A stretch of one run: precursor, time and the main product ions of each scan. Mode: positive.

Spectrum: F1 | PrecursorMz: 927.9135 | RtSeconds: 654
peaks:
(271.2434 4)
(289.2519 7)
(290.2560 3)
(339.2885 10)
(340.2917 5)
(575.5026 3)
(576.5115 4)
(578.5195 3)
(602.5229 5)
(603.5363 59)
(604.5370 100)
(605.5484 10)
(606.5506 4)
(627.5342 30)
(628.5376 57)
(629.5477 17)
(630.5551 6)
(645.5845 5)
(656.5621 3)
(892.7927 4)
(910.7969 29)

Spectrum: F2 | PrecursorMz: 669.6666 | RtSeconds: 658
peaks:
(369.3513 69)
(370.3552 100)

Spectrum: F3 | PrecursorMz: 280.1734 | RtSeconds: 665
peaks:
(121.0284 5)
(122.0318 4)
(149.0232 98)
(150.0265 100)
(205.0858 6)
(206.0891 17)

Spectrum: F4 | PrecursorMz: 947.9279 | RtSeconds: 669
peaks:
(550.4921 11)
(563.5031 15)
(564.5066 21)
(577.5186 15)
(578.5216 22)
(591.5345 11)
(592.5365 20)
(603.5365 10)
(604.5374 19)
(606.5541 10)
(618.5529 10)
(619.5676 11)
(620.5710 20)
(632.5696 13)
(634.5840 15)
(645.5817 8)
(646.5834 18)
(647.5979 53)
(648.6007 100)
(659.5963 9)
(660.6013 21)
(662.6160 18)
(673.6139 15)
(674.6166 38)
(676.6311 21)
(688.6308 14)
(702.6489 9)
(930.8560 12)

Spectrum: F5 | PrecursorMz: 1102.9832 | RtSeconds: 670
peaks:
(313.2749 1)
(521.4588 2)
(523.4644 1)
(547.4703 7)
(549.4874 6)
(551.5013 7)
(573.4862 5)
(575.4993 8)
(577.5158 22)
(579.5339 1)
(601.5135 2)
(603.5287 5)
(605.5587 1)
(803.7123 2)
(803.7444 1)
(811.7015 1)
(829.7244 12)
(831.7479 1)
(857.7606 1)
(938.8213 1)
(1017.8673 8)
(1042.8599 2)
(1042.9020 2)
(1044.8881 1)
(1065.8977 1)
(1085.7902 2)
(1085.9901 1)
(1102.9801 100)

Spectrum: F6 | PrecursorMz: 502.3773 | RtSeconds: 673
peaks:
(88.1128 41)
(102.1310 5)
(165.0923 2)
(177.1112 10)
(247.1969 4)
(291.2264 1)
(291.2368 5)
(291.2525 4)
(313.2635 5)
(359.2102 22)
(485.3430 41)
(485.3589 24)
(502.3710 100)

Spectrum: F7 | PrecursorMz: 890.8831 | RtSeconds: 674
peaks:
(565.5557 4)
(575.4991 13)
(577.5247 4)
(589.5236 4)
(591.5554 100)
(593.5889 8)
(603.5320 24)
(605.5495 5)
(617.5817 26)
(619.6012 81)
(873.8281 14)

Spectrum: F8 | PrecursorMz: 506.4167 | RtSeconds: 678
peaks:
(88.1145 5)
(116.1430 100)
(419.2885 4)
(506.4109 8)

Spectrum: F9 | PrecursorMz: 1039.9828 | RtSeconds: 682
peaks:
(299.2727 4)
(317.2836 7)
(318.2864 3)
(339.2893 4)
(627.5341 13)
(628.5384 18)
(629.5483 11)
(630.5522 16)
(655.5648 35)
(656.5690 58)
(660.6003 6)
(684.6041 6)
(686.6142 4)
(687.6273 46)
(688.6315 87)
(712.6329 6)
(713.6414 13)
(714.6473 25)
(715.6570 10)
(716.6622 21)
(739.6592 35)
(740.6629 84)
(742.6776 7)
(766.6796 6)
(768.6938 6)
(1004.9089 20)
(1022.9182 100)
(1036.6204 6)

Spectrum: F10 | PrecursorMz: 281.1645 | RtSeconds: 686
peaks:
(121.0292 5)
(122.0306 4)
(123.0343 3)
(149.0226 49)
(150.0256 79)
(151.0278 100)
(206.0900 9)
(207.0901 18)
(281.1653 22)

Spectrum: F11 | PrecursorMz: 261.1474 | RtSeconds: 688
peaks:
(98.9782 100)
(102.1263 44)
(140.0020 85)
(159.0871 36)
(160.0387 73)
(178.0657 19)

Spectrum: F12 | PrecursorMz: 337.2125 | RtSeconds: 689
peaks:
(59.0623 100)
(254.1573 8)
(279.0947 11)
(337.2108 63)

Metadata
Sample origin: Homo sapiens
Study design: Lipidomics of HuH-7_Lok liver cells with stable overexpression of NAFLD-associated genes (TM6SF2 wild type and E167K variant) or antisense knockdown, grown in delipidated serum medium and loaded with oleic acid. The design compares variant and wild-type overexpression with vector controls, and knockdown with scrambled controls.
Time: 24 hours
Strain: HuH-7_Lok
Genotype: mock
Medium: delipidated serum DMEM
Method: positive mode QTOF
Dose: 200 uM
Treatment: BSA-oleic acid
Material: cells
Dataset: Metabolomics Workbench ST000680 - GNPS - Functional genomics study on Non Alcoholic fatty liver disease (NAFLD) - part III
